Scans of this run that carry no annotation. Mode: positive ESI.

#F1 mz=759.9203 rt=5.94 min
MZ;Rel. Int.
126.0544;22
138.0542;10
144.0650;4
168.0644;9
186.0756;16
204.0861;100
205.0899;9
230.0957;4
300.2278;28
301.2315;5
336.1288;5
498.1825;20
499.1837;5

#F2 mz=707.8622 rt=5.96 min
MZ;Rel. Int.
126.0546;27
138.0545;13
144.0648;6
156.0764;13
168.0653;10
186.0757;21
204.0862;100
205.0894;10
336.1286;6
498.1830;20
499.1861;3
564.4168;7
582.4283;10
583.4308;3

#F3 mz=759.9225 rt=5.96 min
MZ;Rel. Int.
126.0544;20
138.0542;11
144.0647;5
168.0652;10
186.0757;17
204.0861;100
205.0896;9
300.2279;33
301.2312;6
336.1278;5
498.1820;22
499.1870;4

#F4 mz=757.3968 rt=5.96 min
MZ;Rel. Int.
126.0545;20
138.0545;10
144.0649;5
168.0648;9
186.0753;16
204.0860;100
205.0898;9
290.0804;4
300.2279;31
301.2319;4
336.1291;5
498.1821;20
499.1856;5

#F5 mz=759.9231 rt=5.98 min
MZ;Rel. Int.
126.0544;24
138.0543;12
144.0650;6
168.0651;9
186.0755;19
204.0860;100
205.0894;10
255.1448;3
300.2279;39
301.2303;7
336.1286;6
498.1821;19
499.1874;4

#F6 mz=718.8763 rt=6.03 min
MZ;Rel. Int.
126.0543;18
138.0545;11
144.0646;6
168.0645;8
172.1328;11
186.0759;18
187.1069;7
200.1278;4
204.0862;100
205.0901;8
206.0849;6
217.1179;6
336.1295;5
498.1821;16
716.3809;4

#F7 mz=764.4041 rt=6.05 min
MZ;Rel. Int.
126.0544;20
138.0542;11
144.0642;5
168.0647;11
186.0751;19
204.0859;100
205.0896;10
300.2278;4
336.1287;5
498.1818;20
499.1852;5
695.5105;4

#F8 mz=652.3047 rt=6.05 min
MZ;Rel. Int.
84.0446;3
126.0544;31
138.0544;16
144.0650;7
168.0650;13
186.0756;21
204.0860;100
205.0891;9
336.1288;7
498.1819;8

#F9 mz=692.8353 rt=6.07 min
MZ;Rel. Int.
116.0701;4
126.0543;27
138.0545;12
144.0649;7
146.0806;5
160.0960;22
166.0525;27
168.0647;10
186.0754;20
204.0858;100
205.0895;10
336.1283;6
498.1815;18
499.1849;5
534.3616;6
552.3721;7

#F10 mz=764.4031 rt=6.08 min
MZ;Rel. Int.
126.0545;22
138.0543;10
144.0637;4
168.0651;8
186.0756;18
204.0860;100
205.0887;10
336.1271;7
498.1819;24
499.1843;4
695.5117;4

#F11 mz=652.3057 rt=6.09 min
MZ;Rel. Int.
84.0443;3
126.0544;29
138.0542;14
144.0650;6
168.0650;11
186.0751;18
204.0859;100
205.0895;8
336.1285;7
498.1815;9

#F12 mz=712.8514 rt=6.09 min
MZ;Rel. Int.
116.0701;4
126.0544;24
130.0496;4
138.0540;10
144.0648;5
147.0756;4
166.0515;3
168.0646;11
172.1323;7
186.0752;22
187.1070;33
188.0909;8
203.1019;4
204.0860;100
205.0893;7
206.0844;16
336.1290;5
498.1820;20
499.1848;5

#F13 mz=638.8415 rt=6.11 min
MZ;Rel. Int.
126.0545;30
138.0544;14
144.0651;7
168.0650;10
186.0756;18
204.0859;100
205.0893;9
336.1286;4
444.3839;6
498.1819;12

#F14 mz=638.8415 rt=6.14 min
MZ;Rel. Int.
126.0543;30
138.0544;15
144.0650;7
168.0650;10
186.0755;19
204.0859;100
205.0895;9
336.1284;5
444.3831;7
498.1818;12

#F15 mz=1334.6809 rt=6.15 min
MZ;Rel. Int.
116.0703;15
126.0543;6
138.0544;3
168.0653;6
186.0756;8
204.0860;100
205.0893;9
300.1083;6
336.1287;19
337.1320;3
432.1501;4
484.3787;13
485.3826;5
498.1819;60
499.1860;14
500.1860;4
502.3898;50
503.3924;15
594.2043;13
595.2062;4
630.2264;6
634.4318;8
837.5121;13
838.5154;6
1131.6085;5
1132.6090;4
1334.6851;13

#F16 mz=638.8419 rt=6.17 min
MZ;Rel. Int.
126.0544;32
138.0543;14
144.0647;7
168.0649;10
186.0753;18
204.0858;100
205.0893;9
336.1279;6
426.3723;3
444.3824;7
498.1811;9

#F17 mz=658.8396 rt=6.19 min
MZ;Rel. Int.
84.0443;3
126.0544;30
138.0541;14
144.0647;7
168.0649;11
186.0754;17
204.0860;100
205.0895;8
336.1283;7
466.3679;3
484.3784;5
498.1808;11
656.8428;11

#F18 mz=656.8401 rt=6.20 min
MZ;Rel. Int.
72.0806;3
126.0544;30
138.0543;15
144.0647;6
168.0646;12
186.0754;21
204.0860;100
205.0894;9
336.1291;7
498.1817;11
656.8420;8

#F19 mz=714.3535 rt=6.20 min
MZ;Rel. Int.
126.0541;27
138.0541;12
144.0654;7
155.0811;12
168.0652;9
172.1323;6
186.0751;17
187.1073;28
188.1097;4
204.0860;100
205.0889;12
213.1231;4
336.1292;4
498.1820;15
499.1847;4
714.3558;11

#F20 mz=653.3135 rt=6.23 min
MZ;Rel. Int.
126.0544;33
138.0542;13
144.0652;8
168.0651;13
186.0757;20
204.0861;100
205.0896;10
336.1289;7
498.1816;10

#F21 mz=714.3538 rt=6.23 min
MZ;Rel. Int.
126.0543;21
138.0541;13
144.0644;7
155.0808;7
168.0647;11
186.0756;16
187.1072;9
201.1231;10
204.0860;100
205.0891;8
213.1229;29
336.1289;7
498.1823;17
499.1846;4

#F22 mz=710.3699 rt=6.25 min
MZ;Rel. Int.
126.0544;24
138.0542;13
144.0648;5
155.0807;4
168.0648;11
172.1340;3
186.0754;19
187.1075;4
201.1225;37
202.1261;5
204.0860;100
205.0893;11
336.1280;6
498.1819;19
499.1855;4

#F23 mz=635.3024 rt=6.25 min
MZ;Rel. Int.
126.0545;27
138.0543;16
144.0645;6
168.0644;10
186.0755;19
204.0860;100
205.0897;9
336.1286;10
498.1806;8

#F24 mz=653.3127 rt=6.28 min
MZ;Rel. Int.
126.0545;31
138.0542;13
144.0650;7
168.0650;12
186.0754;17
204.0860;100
205.0896;9
336.1287;8
498.1813;9

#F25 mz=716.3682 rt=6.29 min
MZ;Rel. Int.
84.0444;3
126.0543;29
138.0543;14
144.0649;7
155.0811;14
168.0651;10
186.0756;18
200.1272;6
204.0860;100
205.0901;7
213.1221;16
215.1381;5
222.1125;7
336.1282;5
498.1815;16

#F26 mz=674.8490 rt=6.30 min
MZ;Rel. Int.
116.0699;4
126.0543;28
130.0855;16
138.0543;14
144.0648;6
168.0650;9
186.0755;19
204.0858;100
205.0892;7
336.1288;6
498.1813;14

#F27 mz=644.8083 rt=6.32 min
MZ;Rel. Int.
126.0544;28
138.0541;14
144.0652;7
168.0649;12
186.0757;20
204.0860;100
205.0892;8
336.1291;9
498.1816;10

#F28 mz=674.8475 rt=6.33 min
MZ;Rel. Int.
116.0697;3
126.0545;26
130.0856;16
138.0542;14
144.0650;6
168.0648;13
186.0755;21
204.0860;100
205.0892;9
336.1288;6
498.1826;13
499.1827;3

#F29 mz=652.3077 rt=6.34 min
MZ;Rel. Int.
126.0545;32
138.0546;15
144.0650;8
168.0649;12
186.0754;19
204.0859;100
205.0894;9
336.1286;8
498.1823;9

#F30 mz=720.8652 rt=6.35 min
MZ;Rel. Int.
126.0544;26
138.0542;14
144.0648;7
168.0648;11
182.0804;5
186.0756;20
204.0862;100
205.0893;9
222.1119;59
223.1153;8
336.1293;5
498.1821;19
499.1859;3
608.4321;4

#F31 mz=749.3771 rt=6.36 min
MZ;Rel. Int.
126.0544;22
138.0546;9
144.0647;7
168.0654;8
186.0752;19
204.0861;100
205.0897;8
259.1655;8
279.1335;37
280.1363;6
336.1294;4
494.3618;4
498.1820;16
499.1849;4

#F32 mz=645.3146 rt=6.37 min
MZ;Rel. Int.
126.0544;33
138.0544;16
144.0646;7
168.0649;9
186.0754;20
204.0859;100
205.0890;9
336.1281;10
498.1823;10

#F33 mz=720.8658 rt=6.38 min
MZ;Rel. Int.
126.0545;31
138.0544;16
144.0655;6
162.1121;4
168.0654;10
182.0800;4
186.0755;22
204.0862;100
205.0894;8
222.1121;46
223.1157;6
229.1544;15
336.1299;6
498.1823;17
499.1840;3

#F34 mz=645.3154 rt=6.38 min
MZ;Rel. Int.
126.0545;29
138.0544;15
144.0651;6
168.0649;12
186.0755;18
204.0861;100
205.0895;9
336.1295;8
439.3206;6
498.1820;9

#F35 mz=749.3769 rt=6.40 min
MZ;Rel. Int.
126.0544;21
138.0542;12
144.0647;7
168.0645;8
186.0753;18
204.0861;100
205.0899;10
279.1332;26
336.1285;6
498.1814;16
499.1891;5

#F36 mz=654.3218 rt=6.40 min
MZ;Rel. Int.
126.0544;31
138.0545;14
144.0650;6
168.0651;11
186.0756;19
204.0860;100
205.0896;8
336.1289;9
498.1823;10

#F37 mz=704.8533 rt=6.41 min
MZ;Rel. Int.
84.0443;3
126.0544;29
138.0544;16
144.0649;6
150.0580;5
168.0651;12
186.0755;21
190.0891;44
191.0919;4
192.1002;4
204.0861;100
205.0892;8
336.1274;5
498.1816;16
499.1863;3
576.4088;3

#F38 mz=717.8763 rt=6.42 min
MZ;Rel. Int.
126.0544;23
138.0548;10
144.0651;5
162.1117;15
168.0654;11
169.1333;3
186.0757;19
190.0893;4
204.0861;100
205.0892;8
215.1386;49
216.1420;6
222.1119;5
336.1292;5
498.1822;19
499.1858;4

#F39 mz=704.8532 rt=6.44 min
MZ;Rel. Int.
126.0547;21
138.0544;13
144.0649;6
168.0651;11
172.1331;3
186.0756;19
190.0890;37
204.0863;100
205.0897;8
336.1281;7
498.1817;17
499.1849;4
576.4077;3

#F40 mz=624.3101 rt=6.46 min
MZ;Rel. Int.
84.0439;3
126.0545;33
138.0544;16
144.0652;9
168.0652;11
186.0758;20
204.0862;100
205.0894;8
336.1288;10
498.1829;12
540.0080;4
622.0298;70

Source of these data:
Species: Melophlus (sponge)
This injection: method: C18 reversed phase, positive ESI, Bruker ImpactII Qq-TOF; material: frozen sponge tissue; setting: Guam; extract: dichloromethane-methanol (1:1)
Title: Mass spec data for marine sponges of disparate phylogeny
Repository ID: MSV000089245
